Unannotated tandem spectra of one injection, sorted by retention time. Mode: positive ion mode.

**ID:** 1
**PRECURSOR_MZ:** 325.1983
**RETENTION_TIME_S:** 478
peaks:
98.9746,"9"
184.1931,"6"
186.2213,"80"
187.2252,"14"
269.1348,"9"
286.3097,"7"
325.1981,"100"

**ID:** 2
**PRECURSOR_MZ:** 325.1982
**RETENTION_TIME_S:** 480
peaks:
116.9843,"11"
151.0030,"11"
175.1144,"8"
186.2209,"52"
187.2262,"10"
269.1326,"9"
325.1967,"100"

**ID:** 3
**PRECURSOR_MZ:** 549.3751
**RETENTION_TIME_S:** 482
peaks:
109.1023,"1"
115.0760,"1"
133.0871,"1"
142.0614,"1"
149.0599,"1"
155.0663,"1"
156.0753,"1"
171.0651,"1"
227.1273,"1"
233.0778,"1"
249.1426,"1"
337.1054,"5"
338.1068,"2"
381.1858,"1"
546.4039,"13"
547.3599,"8"
547.3967,"5"
549.3755,"100"

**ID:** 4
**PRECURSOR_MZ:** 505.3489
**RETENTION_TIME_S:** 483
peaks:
101.0592,"1"
107.0858,"1"
156.0758,"1"
225.1221,"1"
279.2273,"1"
337.1598,"2"
377.1897,"1"
471.3310,"1"
502.3787,"12"
503.3308,"3"
503.3800,"4"
505.3496,"100"

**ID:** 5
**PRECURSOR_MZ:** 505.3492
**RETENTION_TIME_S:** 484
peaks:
101.0607,"2"
107.0862,"1"
125.0962,"1"
133.1012,"1"
147.1144,"1"
156.0749,"1"
215.0901,"1"
337.1613,"2"
377.1823,"1"
502.2958,"1"
502.3793,"24"
503.3365,"4"
503.3766,"8"
505.3488,"100"

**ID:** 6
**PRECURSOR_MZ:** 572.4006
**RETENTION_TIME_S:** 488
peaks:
117.0902,"81"
133.0870,"24"
175.1333,"50"
233.1736,"21"
261.1093,"64"
313.1995,"18"
337.1052,"100"
365.1364,"49"
389.2490,"27"
393.3537,"15"
395.3639,"21"
413.3735,"21"
447.2916,"26"
505.3302,"29"
563.3704,"19"
569.3428,"17"
569.3956,"48"
570.4012,"29"

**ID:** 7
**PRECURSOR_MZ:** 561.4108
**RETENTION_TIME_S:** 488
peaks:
87.0455,"12"
99.0810,"7"
108.0879,"6"
115.0749,"6"
117.0913,"28"
133.0853,"4"
149.1323,"5"
157.1241,"11"
163.0726,"7"
175.1324,"14"
233.1745,"5"
249.1443,"4"
261.1102,"4"
325.2017,"7"
410.2570,"4"
558.3568,"4"
558.4011,"9"
559.3821,"100"

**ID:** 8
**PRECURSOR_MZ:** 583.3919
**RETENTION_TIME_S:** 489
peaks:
117.0902,"3"
149.0561,"1"
157.1028,"1"
163.0754,"1"
175.1322,"3"
255.1593,"1"
267.1566,"2"
337.0998,"1"
389.2488,"2"
447.2903,"1"
558.0186,"2"
559.0215,"1"
563.3741,"1"
580.3910,"3"
580.8859,"2"
581.3055,"1"
581.3848,"3"
583.3923,"100"

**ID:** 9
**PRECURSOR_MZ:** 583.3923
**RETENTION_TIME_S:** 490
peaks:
89.0617,"1"
97.1000,"1"
117.0900,"3"
133.0858,"2"
175.1336,"2"
186.1235,"1"
267.1581,"1"
313.2310,"1"
331.2094,"1"
389.2477,"1"
505.3251,"1"
558.0163,"2"
563.3760,"1"
580.3848,"2"
580.8808,"1"
581.3394,"1"
581.4019,"2"
583.3925,"100"

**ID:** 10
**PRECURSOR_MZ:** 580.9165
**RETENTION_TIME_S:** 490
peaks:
117.0917,"100"
133.0844,"26"
156.1374,"67"
175.1315,"66"
267.1572,"29"
295.0822,"29"
313.1991,"30"
357.2602,"34"
371.2355,"30"
389.2490,"37"
437.2234,"28"
447.2912,"62"
505.3384,"32"
558.0167,"28"
563.3760,"39"
577.3809,"45"
578.3890,"41"
579.3417,"77"

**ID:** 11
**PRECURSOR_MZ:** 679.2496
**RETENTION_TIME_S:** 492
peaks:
107.0862,"1"
119.0827,"1"
133.0860,"2"
184.0737,"6"
201.1598,"1"
277.2177,"1"
337.1044,"51"
338.1077,"11"
339.1170,"1"
365.1349,"100"
366.1379,"20"
367.1405,"2"
496.4314,"1"
514.4388,"1"
675.9216,"2"
676.4094,"2"
677.4182,"4"
677.4673,"3"

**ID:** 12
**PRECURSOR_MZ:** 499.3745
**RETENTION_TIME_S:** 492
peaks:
125.0005,"2"
147.1205,"2"
251.1225,"2"
295.1555,"2"
329.0820,"5"
385.1450,"13"
386.1459,"2"
427.2041,"2"
441.2097,"36"
442.2140,"8"
467.3470,"2"
496.3464,"2"
497.1734,"2"
497.2708,"100"
497.3590,"41"
499.3740,"58"

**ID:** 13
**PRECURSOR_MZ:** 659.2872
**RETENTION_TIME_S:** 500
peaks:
89.0605,"5"
115.0756,"3"
125.0014,"6"
133.0885,"3"
169.0241,"4"
177.1119,"5"
257.0760,"3"
328.1703,"2"
503.2970,"3"
643.4600,"4"
656.4296,"2"
657.4478,"19"
659.2867,"100"

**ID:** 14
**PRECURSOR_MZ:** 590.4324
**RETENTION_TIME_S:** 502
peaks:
87.0443,"25"
115.0754,"20"
117.0917,"53"
143.0337,"31"
175.1312,"36"
180.9881,"20"
209.0582,"63"
227.0923,"29"
265.1179,"30"
323.1463,"21"
379.2081,"60"
397.2163,"60"
411.3628,"47"
533.2494,"36"
586.8566,"51"
587.3629,"73"
587.4105,"100"
588.4222,"50"

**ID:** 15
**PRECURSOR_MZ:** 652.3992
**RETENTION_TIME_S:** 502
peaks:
125.0009,"2"
133.0851,"3"
169.0258,"3"
337.1032,"100"
338.1065,"17"
339.1047,"4"
401.2852,"2"
445.3224,"2"
455.1644,"3"
471.3276,"3"
489.3395,"4"
499.1949,"2"
533.3648,"4"
648.4765,"2"
649.4683,"6"
650.4230,"3"
650.4737,"3"
652.3972,"44"

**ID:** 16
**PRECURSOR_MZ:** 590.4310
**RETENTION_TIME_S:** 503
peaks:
87.0456,"9"
99.0809,"10"
108.0861,"10"
117.0908,"17"
157.1233,"7"
163.0506,"8"
175.1331,"11"
180.9878,"11"
209.0574,"24"
265.1169,"15"
379.2098,"7"
397.2214,"7"
411.3616,"10"
586.8600,"21"
587.3629,"48"
587.4124,"100"
587.8566,"8"
588.4138,"51"

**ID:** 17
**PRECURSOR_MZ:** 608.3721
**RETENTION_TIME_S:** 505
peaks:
124.9981,"5"
323.0884,"5"
367.1126,"9"
401.2876,"5"
411.1360,"9"
445.3136,"9"
455.1645,"9"
489.3390,"12"
499.1884,"7"
533.3645,"7"
543.2144,"6"
559.3802,"5"
577.3928,"6"
587.2432,"6"
603.4085,"5"
605.4439,"12"
606.3986,"16"
608.3691,"100"

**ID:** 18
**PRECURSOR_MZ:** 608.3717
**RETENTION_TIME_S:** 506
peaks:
125.0008,"5"
133.0867,"4"
367.1086,"8"
411.1403,"7"
411.3639,"5"
445.3132,"6"
455.1625,"10"
489.3358,"8"
499.1883,"5"
533.3643,"9"
543.2120,"6"
551.2916,"4"
577.3910,"7"
603.4089,"4"
605.4069,"9"
605.4445,"10"
606.3940,"30"
608.3704,"100"

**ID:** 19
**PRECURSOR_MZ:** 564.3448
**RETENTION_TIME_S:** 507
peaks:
85.1016,"7"
124.9999,"11"
133.0847,"6"
169.0255,"8"
207.1348,"6"
323.0858,"9"
367.1094,"9"
401.2869,"14"
411.1327,"8"
445.3117,"15"
455.1636,"9"
489.3384,"11"
533.3679,"9"
543.2202,"6"
561.3761,"7"
561.4240,"23"
562.3739,"6"
564.3442,"100"

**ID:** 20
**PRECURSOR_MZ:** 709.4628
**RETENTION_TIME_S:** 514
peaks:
184.0725,"36"
185.0766,"3"
323.0872,"10"
339.2521,"3"
357.2568,"5"
365.1343,"20"
366.1367,"5"
367.1128,"2"
401.2863,"14"
402.2879,"3"
445.3158,"3"
481.2526,"3"
526.4397,"3"
706.5351,"2"
707.4131,"4"
707.4813,"3"
707.9120,"2"
709.4614,"100"

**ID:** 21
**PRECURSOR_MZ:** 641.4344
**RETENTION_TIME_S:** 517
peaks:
117.0913,"3"
133.0861,"2"
149.0600,"2"
157.1211,"1"
169.0257,"1"
175.1333,"3"
303.1409,"3"
325.1968,"5"
337.1021,"4"
389.2508,"2"
447.2901,"3"
505.3341,"2"
563.3738,"2"
621.4145,"2"
638.3932,"1"
639.3727,"1"
639.4331,"2"
641.4355,"100"

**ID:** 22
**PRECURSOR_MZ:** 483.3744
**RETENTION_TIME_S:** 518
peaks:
97.1032,"3"
189.1119,"3"
480.5521,"7"
481.2506,"3"
481.3578,"45"
481.5563,"4"
483.3790,"100"

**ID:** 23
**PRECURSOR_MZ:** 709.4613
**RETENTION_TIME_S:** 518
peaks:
184.0732,"32"
185.0751,"2"
279.0611,"4"
295.2249,"2"
323.0858,"9"
357.2621,"9"
358.2645,"2"
365.1346,"15"
366.1356,"4"
367.1107,"2"
401.2859,"10"
402.2888,"3"
437.2282,"3"
706.3855,"3"
706.4802,"2"
707.4022,"4"
707.4972,"2"
709.4610,"100"

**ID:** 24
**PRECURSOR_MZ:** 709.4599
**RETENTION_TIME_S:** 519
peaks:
184.0731,"30"
279.0590,"4"
295.2255,"3"
313.2343,"2"
323.0854,"9"
339.2451,"2"
357.2599,"10"
365.1351,"17"
366.1371,"3"
401.2861,"9"
402.2907,"3"
419.2186,"3"
437.2253,"3"
706.3856,"3"
706.5323,"3"
707.3931,"4"
707.4742,"2"
709.4603,"100"

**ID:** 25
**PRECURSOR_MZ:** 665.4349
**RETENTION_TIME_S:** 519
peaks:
133.0869,"2"
146.9798,"2"
279.0574,"8"
295.2286,"4"
313.2335,"4"
323.0833,"3"
325.1971,"4"
357.2599,"15"
358.2647,"4"
365.1366,"4"
393.1978,"3"
401.2852,"6"
402.2918,"3"
419.2150,"2"
437.2293,"4"
663.3752,"4"
663.4628,"4"
665.4348,"100"

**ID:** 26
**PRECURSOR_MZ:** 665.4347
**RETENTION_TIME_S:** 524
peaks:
146.9825,"3"
175.1317,"2"
235.0327,"3"
279.0613,"5"
295.2269,"3"
313.2349,"8"
323.0842,"2"
325.1979,"2"
357.2597,"16"
358.2654,"3"
365.1344,"4"
393.2059,"4"
401.2944,"2"
437.2272,"4"
662.4893,"4"
663.4102,"2"
663.4706,"6"
665.4365,"100"

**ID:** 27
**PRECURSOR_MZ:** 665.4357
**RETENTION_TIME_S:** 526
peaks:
117.0910,"4"
175.1329,"4"
233.1757,"4"
279.0596,"5"
295.2224,"3"
313.2337,"8"
323.0828,"3"
325.2000,"4"
357.2599,"16"
358.2674,"3"
365.1359,"7"
375.1884,"3"
393.2005,"6"
401.2875,"3"
419.2096,"3"
437.2229,"5"
663.4600,"6"
665.4354,"100"

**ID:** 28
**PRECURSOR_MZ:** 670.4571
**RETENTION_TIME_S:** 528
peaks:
117.0918,"3"
157.1026,"1"
175.1327,"2"
233.1751,"1"
313.1997,"1"
325.1978,"2"
365.1383,"2"
389.2513,"3"
447.2946,"2"
505.3312,"2"
563.3752,"1"
621.4152,"1"
667.4454,"4"
667.5113,"7"
668.3986,"1"
668.4490,"2"
668.5120,"4"
670.4572,"100"

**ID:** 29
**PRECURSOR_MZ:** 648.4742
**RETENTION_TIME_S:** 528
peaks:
87.0448,"9"
97.0652,"1"
99.0797,"3"
108.0867,"9"
115.0756,"5"
117.0920,"13"
118.0929,"2"
137.1067,"5"
157.1232,"6"
166.1241,"2"
175.1330,"12"
233.1747,"5"
291.2182,"1"
337.1047,"100"
338.1085,"15"
645.3920,"2"
645.4885,"9"
646.4855,"5"

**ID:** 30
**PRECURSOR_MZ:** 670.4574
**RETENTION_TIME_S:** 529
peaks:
117.0910,"5"
157.1050,"2"
175.1326,"3"
186.1249,"2"
233.1730,"1"
325.1984,"1"
331.2094,"2"
365.1348,"2"
389.2510,"3"
407.2039,"5"
447.2930,"3"
505.3323,"3"
563.3741,"1"
621.4135,"1"
667.4406,"3"
667.5091,"4"
668.5136,"2"
670.4568,"100"

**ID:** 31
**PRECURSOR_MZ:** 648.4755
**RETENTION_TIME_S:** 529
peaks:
87.0455,"9"
99.0807,"6"
108.0864,"9"
115.0744,"6"
117.0915,"15"
137.1071,"6"
157.1216,"5"
175.1345,"9"
207.0049,"3"
233.1745,"5"
250.9950,"4"
278.9893,"17"
296.9960,"4"
335.0533,"3"
337.1046,"100"
338.1075,"16"
645.4902,"16"
646.4893,"6"

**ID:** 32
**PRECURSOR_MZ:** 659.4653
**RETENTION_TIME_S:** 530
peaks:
99.0811,"27"
115.0763,"35"
117.0913,"100"
157.1037,"29"
157.1205,"19"
175.1318,"65"
233.1728,"32"
313.1985,"37"
331.2104,"20"
389.2493,"73"
445.2812,"18"
447.2930,"80"
448.2977,"20"
505.3357,"51"
563.3752,"45"
621.4186,"36"
643.4493,"17"
657.4891,"27"

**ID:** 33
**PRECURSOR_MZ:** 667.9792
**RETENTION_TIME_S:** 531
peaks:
117.0908,"14"
157.1054,"10"
175.1326,"13"
186.1241,"10"
233.1739,"8"
278.9888,"7"
313.2350,"12"
325.2045,"8"
357.2601,"19"
365.1358,"8"
389.2497,"13"
393.1999,"7"
407.2039,"7"
447.2891,"8"
505.3330,"9"
563.3760,"8"
665.4383,"100"
666.4388,"37"

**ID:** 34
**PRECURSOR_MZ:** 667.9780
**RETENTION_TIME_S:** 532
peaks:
99.0809,"5"
115.0764,"10"
117.0901,"11"
175.1341,"13"
278.9895,"10"
279.0601,"7"
313.2335,"11"
357.2597,"19"
365.1357,"8"
389.2514,"9"
393.2016,"5"
407.1983,"8"
437.2302,"7"
447.2901,"15"
505.3376,"7"
563.3823,"8"
665.4361,"100"
666.4415,"41"

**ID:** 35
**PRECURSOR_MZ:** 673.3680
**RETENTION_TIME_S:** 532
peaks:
305.1385,"1"
365.1371,"2"
407.2047,"20"
408.2059,"5"
431.1096,"1"
487.1665,"1"
488.1745,"1"
499.2446,"1"
543.2155,"1"
617.3052,"3"
618.3074,"2"
653.2812,"1"
669.4469,"2"
669.9518,"16"
670.4569,"100"
670.9570,"79"
671.4597,"31"
673.3690,"33"

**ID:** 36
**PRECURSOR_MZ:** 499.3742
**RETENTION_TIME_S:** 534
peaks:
193.1201,"3"
194.1246,"2"
209.1140,"2"
241.0781,"2"
459.3236,"50"
460.3253,"15"
461.3297,"2"
497.3657,"11"
499.3746,"100"

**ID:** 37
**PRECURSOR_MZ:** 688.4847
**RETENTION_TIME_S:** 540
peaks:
99.0809,"17"
115.0748,"20"
117.0910,"100"
157.1087,"16"
175.1328,"77"
233.1725,"29"
313.1977,"18"
331.2061,"31"
389.2492,"50"
447.2913,"56"
505.3293,"41"
563.3731,"40"
621.4178,"36"
622.4175,"16"
679.4584,"22"
685.4830,"22"
686.4518,"47"
686.9533,"30"

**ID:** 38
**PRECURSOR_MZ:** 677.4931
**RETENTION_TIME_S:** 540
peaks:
87.0444,"6"
99.0810,"8"
108.0859,"11"
115.0756,"7"
117.0916,"15"
133.0879,"3"
137.1077,"5"
157.1221,"9"
166.1275,"3"
175.1333,"18"
233.1721,"8"
291.2145,"2"
337.1033,"45"
338.1054,"8"
365.1342,"100"
366.1364,"20"
674.4863,"6"
675.4419,"5"

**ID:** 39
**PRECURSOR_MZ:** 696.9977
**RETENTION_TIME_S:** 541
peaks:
99.0825,"21"
115.0752,"16"
117.0909,"100"
157.1040,"26"
175.1323,"89"
186.1247,"45"
233.1742,"42"
313.1962,"17"
389.2489,"56"
447.2905,"56"
505.3325,"46"
506.3310,"16"
563.3721,"47"
621.4239,"36"
622.4150,"16"
679.4550,"25"
693.4552,"16"
695.4738,"45"

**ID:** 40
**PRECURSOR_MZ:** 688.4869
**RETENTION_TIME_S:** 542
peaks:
115.0758,"39"
117.0908,"100"
157.1033,"34"
157.1227,"41"
175.1326,"94"
186.1242,"27"
233.1729,"32"
313.1987,"29"
331.2074,"32"
389.2490,"87"
390.2534,"24"
447.2922,"88"
448.2934,"22"
505.3357,"78"
563.3737,"59"
621.4182,"42"
622.4249,"24"
679.4634,"44"

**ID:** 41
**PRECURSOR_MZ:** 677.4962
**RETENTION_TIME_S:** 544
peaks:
79.0669,"3"
87.0451,"9"
99.0813,"9"
108.0860,"16"
115.0757,"11"
117.0914,"14"
137.1057,"6"
157.1224,"13"
175.1324,"10"
227.1286,"2"
233.1696,"3"
279.0497,"2"
337.1039,"48"
338.1065,"11"
365.1345,"100"
366.1384,"21"
674.4911,"5"
675.4813,"4"

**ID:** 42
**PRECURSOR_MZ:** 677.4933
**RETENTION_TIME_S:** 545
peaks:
87.0449,"12"
99.0803,"6"
108.0863,"12"
115.0762,"11"
117.0909,"16"
137.1075,"4"
157.1218,"10"
166.1303,"4"
175.1321,"10"
233.1727,"3"
323.0822,"4"
337.1042,"53"
338.1056,"6"
365.1348,"100"
366.1364,"17"
657.4692,"2"
674.4860,"8"
675.4876,"6"

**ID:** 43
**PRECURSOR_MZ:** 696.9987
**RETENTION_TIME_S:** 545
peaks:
115.0760,"100"
117.0903,"82"
157.1037,"34"
175.1332,"74"
186.1240,"31"
227.1256,"28"
233.1764,"28"
331.2075,"29"
389.2478,"43"
445.2739,"35"
447.2888,"74"
505.3316,"65"
563.3800,"53"
621.4204,"51"
679.4655,"40"
680.4646,"40"
693.4708,"35"
695.4485,"25"

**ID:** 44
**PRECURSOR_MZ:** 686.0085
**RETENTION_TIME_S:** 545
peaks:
87.0436,"13"
99.0816,"20"
115.0746,"100"
117.0908,"59"
157.1230,"13"
175.1329,"29"
313.2019,"13"
387.2335,"21"
389.2511,"21"
445.2737,"23"
447.2910,"30"
503.3138,"17"
505.3313,"14"
506.3331,"13"
561.3630,"15"
563.3744,"29"
621.4172,"28"
679.4677,"19"

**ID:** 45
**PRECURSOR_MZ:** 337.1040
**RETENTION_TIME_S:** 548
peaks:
335.1780,"9"
337.1039,"100"

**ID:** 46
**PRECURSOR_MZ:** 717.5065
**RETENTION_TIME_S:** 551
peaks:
99.0807,"28"
115.0750,"21"
117.0912,"100"
157.1208,"20"
175.1328,"92"
184.0736,"62"
186.1239,"29"
233.1736,"49"
313.1980,"22"
331.2086,"30"
371.2415,"19"
389.2506,"72"
438.2875,"24"
447.2910,"73"
505.3351,"61"
563.3732,"56"
621.4145,"41"
679.4604,"45"

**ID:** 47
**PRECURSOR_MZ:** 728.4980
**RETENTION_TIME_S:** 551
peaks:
117.0912,"4"
157.1051,"2"
175.1323,"4"
184.0725,"2"
186.1240,"3"
233.1736,"2"
389.2484,"4"
447.2931,"4"
505.3347,"5"
563.3752,"4"
621.4176,"3"
679.4575,"2"
724.9686,"5"
725.4918,"10"
725.8314,"11"
726.1693,"8"
726.5038,"5"
728.4988,"100"

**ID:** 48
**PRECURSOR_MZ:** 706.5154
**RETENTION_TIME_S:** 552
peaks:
87.0452,"33"
99.0817,"21"
108.0863,"38"
115.0753,"29"
117.0909,"65"
137.1069,"18"
157.1228,"28"
175.1329,"49"
184.0740,"58"
233.1732,"30"
365.1347,"100"
366.1410,"21"
563.5043,"20"
651.3351,"18"
702.9528,"47"
703.4589,"44"
703.5286,"27"
703.9592,"14"

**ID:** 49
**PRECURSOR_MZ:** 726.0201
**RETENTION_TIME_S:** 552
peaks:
117.0908,"59"
157.1033,"22"
157.1214,"22"
175.1333,"51"
186.1242,"29"
233.1729,"32"
331.2085,"19"
371.2352,"18"
389.2502,"45"
447.2909,"45"
505.3317,"45"
563.3719,"29"
621.4163,"27"
679.4594,"31"
723.3896,"46"
723.4769,"58"
724.4015,"27"
724.4708,"100"

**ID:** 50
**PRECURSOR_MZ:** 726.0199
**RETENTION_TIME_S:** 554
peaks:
99.0809,"23"
117.0912,"70"
157.1054,"26"
175.1331,"70"
186.1237,"42"
233.1736,"47"
313.1973,"24"
331.2072,"24"
389.2505,"58"
447.2918,"71"
505.3343,"63"
563.3746,"48"
621.4141,"50"
679.4599,"44"
723.3918,"59"
723.4766,"65"
724.3930,"34"
724.4691,"100"

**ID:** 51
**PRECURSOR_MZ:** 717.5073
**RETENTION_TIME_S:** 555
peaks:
99.0809,"30"
115.0752,"39"
117.0911,"100"
157.1035,"29"
157.1220,"31"
175.1331,"72"
184.0732,"37"
186.1228,"26"
233.1751,"51"
313.1972,"25"
331.2073,"33"
371.2388,"24"
389.2502,"66"
447.2914,"87"
505.3335,"77"
563.3754,"66"
621.4197,"55"
679.4581,"48"

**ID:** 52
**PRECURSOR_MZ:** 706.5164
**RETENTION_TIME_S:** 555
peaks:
87.0454,"36"
99.0813,"25"
108.0861,"55"
115.0752,"32"
117.0914,"77"
137.1070,"24"
157.1222,"36"
166.1284,"12"
175.1319,"47"
184.0729,"48"
233.1749,"23"
333.0341,"13"
365.1340,"100"
366.1380,"20"
563.5044,"14"
651.3317,"20"
702.9538,"19"
703.4626,"19"

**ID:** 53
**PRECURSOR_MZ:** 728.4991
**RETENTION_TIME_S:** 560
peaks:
115.0758,"7"
117.0904,"4"
184.0721,"16"
505.3379,"5"
563.3795,"4"
568.4961,"4"
570.4714,"20"
571.4748,"4"
679.4611,"4"
725.4146,"9"
725.4980,"71"
725.8317,"83"
726.1683,"68"
726.4280,"5"
726.4995,"34"
726.8344,"14"
726.9802,"5"
728.4969,"100"

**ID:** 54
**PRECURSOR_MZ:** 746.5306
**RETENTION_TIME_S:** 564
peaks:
108.0863,"19"
115.0753,"19"
117.0914,"100"
157.1032,"23"
157.1206,"26"
175.1331,"65"
186.1243,"20"
233.1742,"40"
331.2090,"20"
389.2480,"57"
447.2927,"51"
448.2966,"23"
505.3335,"56"
563.3739,"36"
584.4900,"19"
621.4183,"40"
679.4604,"32"
737.4971,"22"

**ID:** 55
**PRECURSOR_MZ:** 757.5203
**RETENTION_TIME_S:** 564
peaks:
117.0910,"5"
157.1030,"3"
157.1205,"1"
175.1325,"3"
186.1242,"2"
215.1431,"1"
233.1720,"1"
313.2000,"1"
331.2074,"1"
389.2491,"4"
447.2915,"6"
505.3342,"5"
563.3760,"5"
564.3800,"1"
621.4189,"3"
679.4600,"3"
737.5010,"2"
757.5193,"100"

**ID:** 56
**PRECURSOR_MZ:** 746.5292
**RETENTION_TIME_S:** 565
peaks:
99.0813,"20"
115.0747,"25"
117.0907,"100"
157.1051,"25"
157.1221,"36"
175.1325,"77"
186.1235,"33"
233.1744,"39"
313.1993,"23"
331.2068,"21"
389.2508,"79"
447.2923,"63"
448.2953,"16"
505.3319,"59"
563.3752,"53"
621.4167,"35"
679.4587,"45"
737.5002,"27"

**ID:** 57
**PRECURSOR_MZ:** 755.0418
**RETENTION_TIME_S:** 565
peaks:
115.0759,"32"
117.0913,"100"
157.1042,"39"
157.1195,"32"
175.1324,"96"
186.1235,"62"
215.1446,"27"
233.1742,"47"
331.2101,"25"
389.2496,"71"
447.2906,"87"
448.2926,"25"
505.3327,"79"
563.3760,"66"
621.4140,"52"
679.4592,"62"
737.4963,"44"
753.4862,"35"

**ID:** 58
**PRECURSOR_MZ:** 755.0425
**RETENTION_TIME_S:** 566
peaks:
99.0809,"24"
115.0756,"24"
117.0913,"100"
157.1033,"34"
157.1213,"29"
175.1328,"71"
186.1231,"48"
233.1740,"47"
331.2086,"28"
389.2507,"66"
447.2926,"88"
448.2965,"22"
505.3339,"77"
563.3760,"68"
564.3780,"23"
621.4184,"59"
679.4589,"39"
737.5001,"34"

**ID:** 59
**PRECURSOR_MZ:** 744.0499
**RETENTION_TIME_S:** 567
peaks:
99.0808,"28"
115.0753,"41"
117.0906,"100"
157.1029,"25"
157.1219,"40"
175.1321,"77"
186.1234,"20"
233.1745,"45"
313.1974,"20"
331.2067,"31"
389.2493,"70"
447.2910,"86"
503.3196,"22"
505.3332,"62"
563.3756,"56"
621.4173,"51"
679.4590,"42"
737.5010,"31"

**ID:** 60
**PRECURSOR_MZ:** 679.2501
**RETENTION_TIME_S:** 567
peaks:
138.0557,"1"
184.0731,"7"
185.0743,"1"
186.0759,"1"
264.2635,"1"
337.1040,"42"
338.1072,"11"
339.1107,"1"
365.1349,"100"
366.1390,"22"
367.1424,"2"
676.4600,"2"
677.4628,"14"

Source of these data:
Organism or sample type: Homo sapiens
MS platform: maXis
Preparation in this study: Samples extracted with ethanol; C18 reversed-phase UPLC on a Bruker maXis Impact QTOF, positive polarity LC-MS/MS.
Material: feces
Method: C18 RP-UPLC maXis Impact positive mode
Clinical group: healthy late preterm infant
Keywords: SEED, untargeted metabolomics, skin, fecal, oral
